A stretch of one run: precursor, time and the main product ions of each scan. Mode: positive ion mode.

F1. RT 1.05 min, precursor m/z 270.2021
strong (>30%): 183.1530 211.1483
medium (5-30%): 98.0620 113.1161 138.1317 141.1047 166.1260 184.1534 212.1513
weak (<5%): 110.0679 165.1424 225.1766

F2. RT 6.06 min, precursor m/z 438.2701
strong (>30%): 297.2463
medium (5-30%): 266.2521 298.2481
weak (<5%): 205.1999 223.2055 267.2537 299.2525 303.1226

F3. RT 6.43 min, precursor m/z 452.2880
strong (>30%): 311.2626
medium (5-30%): 280.2673 312.2658
weak (<5%): 237.2235 281.2716 313.2682

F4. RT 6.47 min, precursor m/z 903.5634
strong (>30%): 311.2617
medium (5-30%): 280.2684 299.2604 312.2647 391.2273 419.2190 434.2666 452.2773 453.2809 462.2608
weak (<5%): 216.0664 237.2245 401.2084 431.2210 435.2716 440.2758 463.2606 474.2592

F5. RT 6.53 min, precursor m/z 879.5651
strong (>30%): 299.2616 440.2790
medium (5-30%): 268.2685 300.2656 379.2273 422.2676 441.2839
weak (<5%): 216.0675 423.2710

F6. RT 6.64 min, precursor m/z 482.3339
strong (>30%): 311.2622
medium (5-30%): 155.0157 184.0797 312.2650
weak (<5%): 98.9894 237.2248 299.2621

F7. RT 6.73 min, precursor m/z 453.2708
strong (>30%): 313.2765
medium (5-30%): 257.2510 282.2814 311.2603 314.2818
weak (<5%): 299.2583

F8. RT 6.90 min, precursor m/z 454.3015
strong (>30%): 313.2767
medium (5-30%): 282.2823 314.2782
weak (<5%): 283.2860 315.2853 451.2335

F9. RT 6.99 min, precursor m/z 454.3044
strong (>30%): 313.2783
medium (5-30%): 282.2821 314.2805
weak (<5%): 155.0147 239.2424 283.2876 315.2820 398.3266

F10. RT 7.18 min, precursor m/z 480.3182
strong (>30%): 339.2927
medium (5-30%): 308.2986 340.2953
weak (<5%): 135.1219 265.2578 309.3025 341.2974

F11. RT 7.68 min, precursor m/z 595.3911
strong (>30%): 453.3569 454.3596
medium (5-30%): 109.1057 155.1087 229.1437 268.2648 299.2626 455.3604

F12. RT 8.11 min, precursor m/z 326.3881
strong (>30%): 186.2258 187.2326

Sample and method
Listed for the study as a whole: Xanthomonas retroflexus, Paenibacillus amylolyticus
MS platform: microTOF LC
Study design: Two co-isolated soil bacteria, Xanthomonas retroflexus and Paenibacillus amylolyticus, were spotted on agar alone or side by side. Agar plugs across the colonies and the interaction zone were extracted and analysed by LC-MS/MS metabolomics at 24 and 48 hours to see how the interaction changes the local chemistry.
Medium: 50% tryptic soy agar
Extract: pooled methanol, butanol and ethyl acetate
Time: 48 h
Project: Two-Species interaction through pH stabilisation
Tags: Metabolomics, Bacteria
